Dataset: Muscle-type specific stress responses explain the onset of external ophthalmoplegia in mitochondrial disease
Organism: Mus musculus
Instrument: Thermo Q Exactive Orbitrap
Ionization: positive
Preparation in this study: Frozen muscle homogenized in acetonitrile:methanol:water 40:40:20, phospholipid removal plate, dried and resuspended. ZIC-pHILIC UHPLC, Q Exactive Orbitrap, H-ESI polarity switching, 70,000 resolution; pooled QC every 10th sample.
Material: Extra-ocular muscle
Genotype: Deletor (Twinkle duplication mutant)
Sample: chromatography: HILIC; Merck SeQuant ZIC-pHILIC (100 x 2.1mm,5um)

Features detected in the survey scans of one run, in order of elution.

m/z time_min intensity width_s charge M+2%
453.245 2.85 3.3e5 8 - -
219.142 2.85 2.6e5 7 - -
152.107 2.87 1.5e6 12 - -
179.128 2.87 1.2e6 8 - -
137.096 2.87 9.5e5 21 - -
308.170 2.87 9.3e5 8 - -
194.118 2.87 8.9e5 27 - -
289.176 2.87 8.1e5 8 - -
185.081 2.87 6.7e5 31 - -
173.137 2.87 6.1e5 22 - -
134.096 2.87 5.4e5 12 - -
306.264 2.87 5.1e5 19 - -
447.262 2.87 3.8e5 6 - -
170.154 2.87 3.5e5 8 - -
57.070 2.87 3.4e5 10 - -
232.112 2.87 3.2e5 9 - -
206.118 2.87 2.8e5 6 - -
198.149 2.89 1.1e6 7 - -
196.133 2.89 8.8e5 21 - -
73.065 2.89 7.7e5 10 - -
159.102 2.89 7.2e5 13 - -
141.066 2.89 6.6e5 9 - -
164.107 2.89 6.1e5 26 - -
324.201 2.89 5.3e5 7 - -
196.154 2.89 4.8e5 9 - -
134.073 2.89 4.5e5 8 - -
260.258 2.89 3.4e5 17 - -
152.084 2.91 1.6e6 7 - -
238.157 2.91 1.4e6 10 - -
361.196 2.91 9.8e5 8 - -
439.229 2.91 8.1e5 8 - -
278.232 2.91 7.4e5 8 - -
143.107 2.91 7.4e5 19 - -
154.081 2.91 6.3e5 6 - -
464.285 2.91 3.7e5 10 - -
453.343 2.91 3.4e5 7 - -
148.076 2.91 2.6e5 19 - -
248.141 2.93 1.1e6 8 - -
238.144 2.93 7.8e5 33 - -
217.154 2.93 6.2e5 5 - -
124.087 2.93 4.6e5 26 - -
307.175 2.93 4.5e5 9 - -
136.022 2.93 4.4e5 95 - -
136.076 2.93 4.0e5 23 - -
208.097 2.93 4.0e5 16 - -
168.138 2.93 4.0e5 22 - -
138.066 2.93 3.1e5 85 - -
436.253 2.93 2.6e5 7 - -
56.050 2.93 2.5e5 17 - -
239.139 2.95 1.7e6 9 - -
290.233 2.95 1.3e6 8 - -
356.183 2.95 1.1e6 8 - -
59.049 2.95 8.1e5 8 - -
296.170 2.95 7.6e5 9 - -
220.154 2.95 7.2e5 9 - -
186.185 2.95 6.4e5 8 - -
340.259 2.95 6.1e5 7 - -
251.149 2.95 5.6e5 15 - -
236.149 2.95 5.4e5 8 - -
169.097 2.95 5.3e5 9 - -
303.120 2.95 5.0e5 5 - -
95.085 2.95 4.8e5 27 - -
312.201 2.95 4.8e5 8 - -
304.212 2.95 4.6e5 7 - -
275.160 2.95 4.4e5 5 - -
145.086 2.95 3.7e5 10 - -
107.070 2.95 3.4e5 19 - -
290.105 2.95 2.9e5 7 - -
303.217 2.95 2.3e5 9 - -
215.139 2.97 2.0e6 6 - -
208.064 2.97 2.0e6 6 - -
133.086 2.97 2.0e6 8 - -
89.060 2.97 1.8e6 9 - -
174.113 2.97 1.8e6 15 - -
160.133 2.97 1.7e6 6 - -
124.076 2.97 1.6e6 8 - -
173.081 2.97 1.5e6 6 - -
166.086 2.97 1.5e6 8 - -
191.091 2.97 1.3e6 7 - -
182.118 2.97 1.3e6 26 - -
155.070 2.97 1.3e6 6 - -
177.112 2.97 1.1e6 10 - -
297.154 2.97 1.1e6 5 - -
224.149 2.97 1.1e6 7 - -
229.155 2.97 1.0e6 8 - -
200.128 2.97 9.8e5 12 - -
207.123 2.97 9.5e5 6 - -
142.086 2.97 9.2e5 10 - -
156.102 2.97 8.6e5 28 - -
116.107 2.97 7.3e5 27 - -
248.222 2.97 7.1e5 14 - -
152.071 2.97 6.6e5 13 - -
238.165 2.97 6.6e5 7 - -
238.128 2.97 6.2e5 9 - -
203.139 2.97 5.7e5 7 - -
198.112 2.97 5.7e5 20 - -
201.123 2.97 5.6e5 7 - -
280.139 2.97 5.5e5 13 - -
123.080 2.97 5.4e5 9 - -
185.092 2.97 5.4e5 6 - -
125.096 2.97 5.3e5 9 - -
227.175 2.97 5.1e5 5 - -
128.071 2.97 5.0e5 21 - -
310.222 2.97 4.9e5 8 - -
162.112 2.97 4.8e5 9 - -
129.055 2.97 4.5e5 8 - -
81.070 2.97 4.4e5 21 - -
254.115 2.97 4.4e5 23 - -
347.181 2.97 4.4e5 6 - -
235.117 2.97 4.3e5 20 - -
154.123 2.97 4.1e5 17 - -
193.107 2.97 4.1e5 10 - -
294.154 2.97 4.0e5 10 - -
184.097 2.97 4.0e5 13 - -
177.102 2.97 3.9e5 20 - -
318.227 2.97 3.7e5 9 - -
154.086 2.97 3.5e5 12 - -
111.080 2.97 3.2e5 16 - -
178.086 2.97 3.2e5 13 - -
134.118 2.97 3.2e5 20 - -
231.134 2.97 3.1e5 7 - -
257.185 2.97 3.1e5 6 - -
171.138 2.97 2.2e5 13 - -
186.112 2.99 1.8e6 16 - -
129.091 2.99 1.5e6 14 - -
168.102 2.99 1.1e6 10 - -
144.102 2.99 1.1e6 27 - -
132.102 2.99 9.3e5 37 - -
162.058 2.99 9.0e5 12 - -
184.133 2.99 8.0e5 29 - -
127.075 2.99 8.0e5 8 - -
180.069 2.99 7.7e5 13 - -
152.128 2.99 7.4e5 7 - -
93.055 2.99 6.3e5 10 - -
172.097 2.99 5.3e5 17 - -
143.070 2.99 4.8e5 7 - -
192.069 2.99 4.6e5 6 - -
192.186 2.99 4.4e5 6 - -
187.042 2.99 4.3e5 7 - -
185.128 2.99 4.1e5 22 - -
148.043 2.99 3.8e5 7 - -
275.196 2.99 3.5e5 8 - -
205.107 2.99 3.3e5 6 - -
141.102 2.99 3.3e5 7 - -
227.139 2.99 2.9e5 14 - -
228.123 2.99 2.7e5 9 - -
210.149 3.01 1.0e6 41 - -
104.107 3.01 3.5e5 22 - -
109.101 3.01 3.1e5 10 - -
158.081 3.01 2.6e5 10 - -
130.050 3.01 2.4e5 20 - -
102.091 3.02 1.2e6 30 - -
175.096 3.02 5.1e5 27 - -
82.065 3.02 4.0e5 23 - -
172.116 3.02 3.5e5 28 - -
191.103 3.02 3.4e5 14 - -
164.092 3.02 2.2e5 8 - -
282.279 3.02 1.7e5 13 - -
59.061 3.04 1.1e6 13 - -
119.090 3.04 1.1e6 39 - -
322.141 3.04 8.3e5 17 - -
401.177 3.04 6.3e5 10 - -
176.092 3.04 5.1e5 9 - -
160.076 3.04 4.6e5 28 - -
110.096 3.04 4.2e5 19 - -
72.081 3.04 3.8e5 50 - -
336.157 3.04 2.7e5 6 - -
123.057 3.04 2.7e5 5 - -
162.091 3.04 2.5e5 9 - -
222.112 3.04 2.3e5 33 - -
376.342 3.04 2.2e5 9 - -
390.312 3.04 1.9e5 9 - -
199.108 3.04 1.6e5 12 - -
165.102 3.04 1.4e5 9 - -
116.071 3.06 4.1e5 53 - -
336.070 3.06 4.1e5 24 - -
99.044 3.06 2.0e5 36 - -
320.096 3.06 1.9e5 10 - -
136.062 3.06 1.8e5 20 - -
75.044 3.06 1.7e5 29 - -
235.204 3.06 1.4e5 9 - -
150.055 3.06 1.3e5 8 - -
343.172 3.08 1.0e6 13 - -
148.060 3.08 4.7e5 15 - -
91.075 3.08 1.5e5 6 - -
153.127 3.08 1.4e5 15 - -
114.055 3.08 1.3e5 25 - -
168.138 3.10 1.4e5 23 - -
113.060 3.10 1.3e5 10 - -
226.084 3.12 9.8e5 35 - -
131.070 3.12 4.1e5 65 - -
139.018 3.12 3.5e5 32 - -
214.180 3.12 2.8e5 64 - -
298.097 3.12 2.7e5 13 - -
146.060 3.12 2.5e5 15 - -
105.074 3.12 2.3e5 25 - -
183.113 3.12 1.6e5 26 - -
347.226 3.12 1.5e5 13 - -
224.186 3.12 1.4e5 34 - -
185.173 3.14 9.7e5 29 - -
